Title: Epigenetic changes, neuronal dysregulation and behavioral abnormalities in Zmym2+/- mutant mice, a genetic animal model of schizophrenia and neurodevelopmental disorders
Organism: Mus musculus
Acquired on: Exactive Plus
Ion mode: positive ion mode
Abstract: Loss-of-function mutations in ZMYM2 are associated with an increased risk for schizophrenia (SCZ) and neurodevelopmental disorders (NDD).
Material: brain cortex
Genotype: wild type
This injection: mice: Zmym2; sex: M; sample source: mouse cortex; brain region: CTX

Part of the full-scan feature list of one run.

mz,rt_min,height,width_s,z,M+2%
390.358,5.96,1.9e7,6,-,-
397.272,5.96,5.8e6,6,-,-
249.258,5.96,3.4e6,3,1,-
368.426,5.96,1.8e6,4,1,-
359.316,5.97,5.8e8,3,1,3
341.306,5.97,2.3e8,3,1,3
267.269,5.97,2.0e7,3,1,2
285.279,5.97,6.8e6,3,1,-
299.295,5.97,2.0e6,3,1,-
742.639,5.97,1.3e6,2,1,-
801.578,5.97,8.9e5,3,1,-
398.275,5.97,1.3e6,6,-,-
383.304,5.98,5.5e6,6,-,-
466.276,5.98,1.6e6,7,1,-
443.269,5.98,9.5e5,6,-,-
350.306,5.98,8.3e5,3,-,-
391.362,5.98,4.7e6,6,-,-
742.613,5.98,1.4e6,5,-,-
449.286,5.98,1.2e6,6,-,-
594.381,6.04,2.8e6,8,1,6
391.285,6.13,1.0e7,3,1,4
422.327,6.13,1.5e6,3,1,5
413.267,6.14,3.8e6,3,1,4
371.317,6.23,3.9e6,4,1,3
393.299,6.23,1.4e6,3,1,3
402.359,6.23,8.0e5,4,1,4
353.267,6.30,1.5e6,33,-,-
449.155,6.33,8.8e5,83,-,-
365.304,6.44,1.1e6,3,1,-
360.324,6.60,9.1e6,3,1,3
369.385,6.60,3.5e6,3,1,-
338.342,6.60,3.0e7,3,1,3
387.348,6.64,3.9e6,3,1,3
404.375,6.64,2.5e6,3,1,5
622.446,6.65,1.3e7,4,1,8
409.330,6.65,1.2e7,4,1,3
369.337,6.65,1.2e6,4,1,3
644.428,6.65,8.3e5,3,1,9
827.639,6.65,7.8e5,4,1,17
420.320,6.70,8.7e6,11,-,-
442.302,6.72,3.9e6,12,1,2
421.323,6.75,1.3e6,10,-,-
477.370,6.75,1.1e6,13,-,-
419.317,6.75,3.0e7,12,-,-
441.299,6.75,1.4e7,12,-,-
450.359,6.75,5.3e6,12,1,-
457.272,6.75,1.4e6,12,1,-
859.608,6.75,1.2e6,7,1,19
654.381,6.76,9.5e5,11,1,12
439.356,6.92,1.2e6,3,1,6
433.332,7.01,9.3e5,13,-,-
437.362,7.32,1.7e6,4,1,3
447.348,7.39,1.6e6,4,1,-
469.330,7.39,9.2e5,4,1,6
236.072,7.46,1.2e7,84,-,-
359.317,7.49,9.0e5,8,-,-
369.353,7.51,8.3e7,4,1,4
409.345,7.51,3.2e6,3,1,7
531.409,7.59,4.3e6,4,1,6
564.431,7.62,2.4e6,3,1,4
569.386,7.64,7.6e5,5,1,6
237.075,7.67,1.3e6,55,-,-
884.546,7.69,1.2e6,3,1,20
441.299,7.94,1.5e6,51,-,-
465.393,7.95,1.1e6,4,1,4
657.237,7.98,1.1e6,4,1,9
880.515,8.08,2.0e6,4,1,16
804.556,8.25,2.4e6,7,1,14
762.509,8.26,9.5e5,5,1,15
536.167,8.31,1.1e6,4,1,31
706.540,8.32,6.1e7,3,1,11
728.521,8.32,7.8e6,3,1,9
774.950,8.32,1.3e6,3,-,-
738.508,8.32,9.6e5,4,1,13
773.947,8.32,2.9e6,3,2,-
813.499,8.32,1.6e6,3,1,11
900.557,8.32,1.3e6,4,1,18
366.140,8.32,1.1e6,3,1,-
836.524,8.34,3.0e6,3,1,16
550.630,8.34,1.9e6,4,1,9
878.571,8.34,5.8e6,4,1,16
780.555,8.34,4.6e6,6,-,-
808.514,8.35,1.5e6,4,1,-
703.577,8.36,1.5e7,3,1,10
725.558,8.36,3.4e6,4,1,10
781.559,8.36,2.3e6,6,-,-
859.536,8.37,2.0e6,3,1,17
547.401,8.37,7.8e5,4,1,9
876.561,8.38,6.0e6,3,1,-
599.505,8.38,3.9e6,4,1,9
881.517,8.38,1.9e6,4,1,18
854.572,8.39,7.6e6,3,1,17
830.571,8.40,3.8e6,7,1,15
725.519,8.40,3.0e6,3,1,12
812.524,8.40,1.8e6,3,1,16
788.522,8.40,1.4e6,3,1,21
748.571,8.40,1.1e6,4,1,-
756.553,8.42,2.0e6,13,1,13
782.571,8.45,2.4e6,6,1,14
840.517,8.47,1.2e6,6,1,-
822.524,8.47,9.4e5,6,1,15
732.555,8.48,1.2e8,8,1,11
754.537,8.48,1.5e7,6,1,-
839.514,8.48,2.7e6,6,-,-
808.564,8.48,1.8e6,3,1,14
596.599,8.49,1.9e6,4,-,-
728.605,8.49,1.2e6,3,-,-
560.503,8.49,2.0e6,3,1,7
538.521,8.50,2.0e6,3,1,9
520.510,8.50,8.3e5,3,1,-
834.530,8.50,3.5e6,5,1,15
597.602,8.50,9.3e5,3,1,-
751.573,8.52,7.8e6,3,1,11
902.577,8.52,4.8e6,3,1,15
625.520,8.52,2.9e6,4,1,10
907.532,8.52,1.7e6,3,1,20
729.592,8.52,4.1e7,4,1,11
885.549,8.52,3.3e6,3,1,14
884.545,8.53,3.5e6,3,-,-
751.535,8.54,1.1e6,3,1,-
742.536,8.55,1.5e6,3,1,-
720.555,8.55,2.2e7,3,1,11
913.531,8.55,1.9e6,3,1,19
791.545,8.55,7.8e5,2,2,-
766.582,8.56,6.6e6,3,1,12
829.052,8.56,1.1e6,3,1,-
726.588,8.57,1.8e6,4,1,-
856.586,8.57,1.3e6,4,1,-
828.552,8.57,2.0e7,5,1,14
864.622,8.57,8.2e5,4,-,-
744.600,8.58,5.9e6,4,1,13
806.571,8.58,4.8e8,4,1,14
623.503,8.59,8.1e5,3,-,-
764.524,8.59,1.1e8,3,1,13
786.506,8.59,7.6e6,4,1,15
844.526,8.59,1.3e6,5,-,-
717.591,8.61,1.5e6,3,1,12
758.571,8.61,1.3e8,4,1,12
780.553,8.61,6.5e6,3,-,-
532.441,8.61,8.9e5,4,1,-
781.556,8.63,3.2e6,3,-,-
716.524,8.63,3.3e6,3,1,9
793.559,8.65,1.7e6,4,2,-
410.763,8.65,7.9e5,4,-,-
782.571,8.65,5.9e8,4,1,13
692.559,8.65,1.2e6,5,1,-
840.624,8.66,1.0e6,4,1,-
804.552,8.67,3.1e7,5,1,-
740.524,8.67,3.0e7,3,1,11
564.536,8.67,1.9e7,4,1,8
546.526,8.67,7.6e6,4,1,10
762.505,8.67,2.6e6,3,1,-
786.581,8.67,2.3e6,3,-,-
805.055,8.67,1.8e6,4,-,-
820.526,8.67,1.7e6,4,1,-
889.531,8.67,2.4e6,5,1,21
872.541,8.67,1.2e6,4,-,-
586.518,8.69,5.7e6,5,1,9
577.520,8.70,2.5e6,4,1,12
746.571,8.71,1.6e7,4,1,-
832.587,8.72,9.2e7,3,1,15
854.568,8.72,6.6e6,4,1,16
537.537,8.72,4.0e6,4,1,9
812.521,8.72,3.3e6,4,1,15
766.563,8.72,2.4e6,3,1,-
748.578,8.72,2.2e6,3,1,-
790.539,8.72,3.1e7,4,1,14
750.587,8.73,1.2e7,3,1,12
728.605,8.73,8.0e6,3,1,13
762.530,8.73,4.5e6,4,1,-
710.594,8.74,1.3e6,3,1,12
882.603,8.74,1.5e6,3,1,19
840.555,8.75,6.1e6,3,1,16
830.569,8.75,2.9e6,4,1,-
841.527,8.76,1.3e6,2,1,-
748.529,8.76,1.2e6,3,1,-
772.529,8.76,1.6e6,4,1,-
824.541,8.76,1.2e6,4,1,-
742.536,8.76,2.0e6,4,1,-
808.587,8.77,8.0e7,6,1,-
756.552,8.77,3.1e7,4,1,-
785.590,8.77,1.6e7,6,1,6
757.056,8.77,1.9e6,3,1,-
718.575,8.77,1.5e6,9,1,-
747.064,8.77,8.0e5,2,-,-
745.559,8.77,4.4e6,3,2,-
753.540,8.77,1.5e6,3,2,-
788.521,8.78,8.9e5,3,-,-
735.467,8.79,9.3e5,2,-,-
242.528,8.79,7.9e5,4,-,-
734.571,8.79,1.4e9,5,1,11
766.539,8.79,1.7e7,4,1,12
810.593,8.79,1.2e7,5,1,-
692.525,8.79,1.1e6,2,-,-
858.602,8.82,2.4e6,3,-,-
792.623,8.82,1.7e6,6,1,-
839.553,8.82,2.0e6,4,-,-
778.537,8.82,1.6e6,3,-,-
816.556,8.82,1.2e6,3,-,-
836.545,8.83,6.1e7,4,1,15
858.528,8.83,3.5e6,6,-,-
820.585,8.83,2.6e6,3,1,-
859.605,8.83,1.4e6,3,1,-
788.545,8.84,3.9e6,3,1,-
651.535,8.84,8.7e5,4,-,-
629.543,8.84,7.9e5,4,-,-
735.628,8.84,1.2e6,3,-,-
887.567,8.84,3.5e6,4,1,-
859.532,8.84,1.7e6,5,-,-
904.593,8.85,8.2e6,5,1,17
627.536,8.85,6.4e6,5,1,-
909.549,8.85,1.1e6,4,1,-
732.666,8.85,8.8e5,3,-,-
731.608,8.85,4.7e8,3,1,11
753.589,8.85,5.6e6,3,-,-
734.615,8.85,5.2e6,2,-,-
772.585,8.85,2.2e6,9,1,14
790.577,8.87,2.9e6,3,1,-
754.593,8.87,2.2e6,4,-,-
748.529,8.89,7.4e7,3,1,17
834.602,8.89,5.7e6,3,1,13
796.586,8.89,5.6e6,3,1,16
770.511,8.89,3.0e6,3,1,-
754.539,8.89,7.8e5,3,-,-
792.591,8.89,3.5e6,3,1,19
818.639,8.91,2.0e6,6,1,-
780.060,8.92,9.9e5,5,-,-
812.544,8.92,3.6e6,3,1,13
220.163,8.92,9.1e5,5,-,-
773.080,8.92,9.1e5,4,-,-
760.587,8.92,1.5e9,6,1,12
744.591,8.92,8.7e5,7,-,-
700.530,8.93,1.2e6,3,1,-
399.771,8.93,8.3e5,2,-,-
767.579,8.93,9.0e5,5,-,-
772.079,8.94,3.1e6,6,-,-
718.540,8.95,1.4e7,5,1,-
760.700,8.95,1.7e6,5,-,-
724.529,8.96,2.1e7,4,1,13
771.575,8.96,3.3e6,6,-,-
720.548,8.96,1.8e6,5,-,-
766.575,8.96,1.7e6,4,-,-
783.068,8.96,1.6e6,6,-,-
782.568,8.96,2.5e7,8,1,-
798.543,8.96,1.4e6,8,-,-
746.513,8.96,1.2e6,4,1,-
768.590,8.97,4.2e6,3,1,20
727.546,8.97,1.1e6,3,-,-
810.602,8.99,4.2e7,4,1,15
566.552,8.99,3.0e7,3,1,9
548.541,8.99,1.1e7,3,1,8
768.554,8.99,5.7e6,3,1,-
796.526,8.99,2.7e6,3,1,-
833.589,8.99,9.2e5,3,-,-
790.538,8.99,7.9e5,3,-,-
774.544,8.99,3.3e7,3,1,15
588.534,9.00,3.6e6,3,1,9
832.586,9.00,1.5e6,4,-,-
779.564,9.00,1.4e6,3,-,-
770.563,9.00,1.0e6,3,-,-
867.547,9.00,9.3e5,3,1,-
748.587,9.02,2.4e7,3,1,11
733.624,9.02,9.3e6,3,1,13
610.186,9.02,3.8e6,3,1,37
757.624,9.02,1.8e6,3,1,12
777.560,9.02,1.4e6,3,-,-
818.607,9.02,1.0e6,4,-,-
777.649,9.02,8.9e5,3,1,-
834.603,9.05,2.3e8,3,1,16
792.555,9.05,2.0e8,4,1,14
750.545,9.05,1.6e7,4,-,-
814.536,9.05,7.3e6,5,1,14
856.584,9.05,2.8e6,5,1,-
772.631,9.05,2.7e6,4,1,12
651.536,9.06,1.0e6,3,1,-
754.621,9.06,8.2e5,3,-,-
751.548,9.07,7.8e6,4,1,-
795.611,9.07,1.6e6,3,-,-
772.527,9.07,8.3e5,4,1,-
786.603,9.07,2.2e8,5,1,14
658.542,9.08,1.5e6,3,1,-
766.539,9.08,1.1e6,3,1,-
744.556,9.08,1.8e7,3,1,12
794.607,9.08,2.3e6,3,-,-
809.588,9.08,2.3e6,4,-,-
745.623,9.08,1.4e6,3,1,-
726.545,9.09,2.7e6,4,1,12
720.592,9.09,3.1e7,4,1,10
718.576,9.09,1.7e7,3,1,-
762.546,9.09,1.7e6,3,1,18
676.530,9.09,1.3e6,5,-,-
821.592,9.10,7.9e5,4,2,-
627.535,9.11,9.6e5,4,1,-
810.602,9.12,5.0e8,4,1,14
768.556,9.12,1.5e8,4,1,13
811.543,9.12,1.3e6,2,-,-
868.654,9.12,8.2e5,4,-,-
790.537,9.13,7.2e6,6,1,-
860.618,9.13,4.8e6,3,-,-
592.568,9.14,8.7e5,3,1,-
818.570,9.14,8.8e5,3,1,-
832.584,9.15,8.9e6,7,1,-
634.542,9.15,6.6e6,3,1,11
861.622,9.15,2.6e6,3,1,-
838.562,9.15,2.2e6,5,1,-
774.602,9.16,2.6e7,4,1,13
639.497,9.16,1.6e6,3,1,11
738.545,9.16,1.2e6,3,1,-
917.562,9.16,7.8e5,4,-,-
796.584,9.17,1.7e6,4,1,-
756.637,9.18,1.5e6,3,1,-
739.575,9.18,1.0e6,2,1,-
565.568,9.19,8.1e6,3,1,9
837.621,9.19,7.4e6,5,1,7
778.618,9.19,1.8e6,3,1,25
734.616,9.19,1.0e6,3,-,-
858.599,9.19,1.0e6,3,1,-
820.627,9.19,2.1e6,2,1,18
798.647,9.20,1.4e6,3,1,19
768.589,9.20,3.0e6,3,1,12
812.546,9.20,1.6e6,4,1,-
746.608,9.21,5.9e7,4,1,12
790.562,9.21,1.2e7,4,1,-
744.592,9.21,5.9e6,5,1,-
562.521,9.21,1.9e6,3,1,7
548.505,9.22,1.9e7,6,1,8
702.545,9.22,2.6e7,4,1,13
475.416,9.22,1.8e6,5,1,-
820.660,9.23,9.6e5,4,-,-
720.555,9.23,2.5e6,3,1,-
724.528,9.23,2.2e6,5,1,-
785.086,9.23,1.5e6,4,-,-
762.603,9.24,6.4e8,4,1,12
784.584,9.24,2.1e7,5,-,-
773.592,9.24,3.0e6,3,2,-
852.572,9.24,7.8e5,3,-,-
814.625,9.25,2.8e6,5,1,-
771.574,9.25,2.2e6,4,1,-
752.561,9.26,3.1e7,3,1,17
785.588,9.26,1.0e7,5,-,-
840.577,9.26,6.3e6,3,1,16
774.543,9.26,3.2e6,3,1,-
782.653,9.26,1.3e6,3,1,23
794.607,9.26,1.1e6,3,1,-
800.616,9.26,1.2e6,5,-,-
685.437,9.26,1.2e6,2,1,16
862.557,9.26,9.0e5,3,1,-
680.482,9.27,1.2e7,4,1,11
796.623,9.27,1.8e6,3,1,-
869.564,9.27,1.3e6,5,1,-
694.498,9.27,3.5e6,3,1,13
660.558,9.27,3.1e6,3,1,12
721.508,9.27,1.2e6,3,1,-
663.455,9.28,2.6e7,4,1,-
781.620,9.28,2.1e6,2,1,-
804.633,9.28,1.3e6,3,1,-
794.571,9.29,5.3e6,3,1,14
551.504,9.29,8.9e5,3,-,-
759.640,9.29,3.6e7,3,1,13
818.608,9.30,1.7e6,3,1,-
776.561,9.31,1.2e8,3,1,15
798.542,9.31,1.1e7,3,1,14
839.637,9.31,3.7e6,3,-,-
586.542,9.31,3.6e6,3,1,9
781.582,9.31,1.6e6,4,1,-
313.274,9.31,1.0e6,3,1,-
862.634,9.32,1.8e6,3,1,-
820.622,9.32,1.5e6,3,1,12
772.623,9.33,1.9e6,3,-,-
770.608,9.33,1.3e6,3,1,-
750.542,9.34,1.6e6,3,1,-
773.626,9.34,7.6e5,5,-,-
728.560,9.34,1.7e7,4,1,13
801.560,9.34,9.5e5,4,-,-
779.578,9.35,5.9e6,6,1,-
826.575,9.35,8.7e5,7,1,-
846.669,9.35,7.9e5,6,-,-
811.102,9.36,8.8e5,3,-,-
770.570,9.37,1.6e6,3,-,-
788.618,9.37,6.2e8,5,1,13
746.571,9.37,1.7e7,4,1,13
799.607,9.37,1.8e6,5,2,-
752.561,9.38,4.0e7,4,1,-
775.546,9.39,1.5e6,6,-,-
754.569,9.39,5.6e6,5,-,-
808.666,9.39,1.2e6,4,-,-
838.633,9.41,3.0e7,3,1,16
796.586,9.41,2.6e7,3,1,15
774.543,9.41,3.5e6,5,-,-
818.568,9.41,2.9e6,3,1,-
860.616,9.41,1.7e6,3,1,-
755.576,9.41,1.6e6,6,-,-
830.649,9.41,1.3e6,3,1,-
576.573,9.41,1.2e6,3,-,-
809.670,9.41,8.1e5,4,-,-
594.584,9.41,3.9e6,3,1,10
895.577,9.41,1.2e6,3,1,-
616.566,9.41,1.0e6,3,-,-
807.598,9.43,9.9e5,4,1,-
612.558,9.43,9.8e6,3,1,10
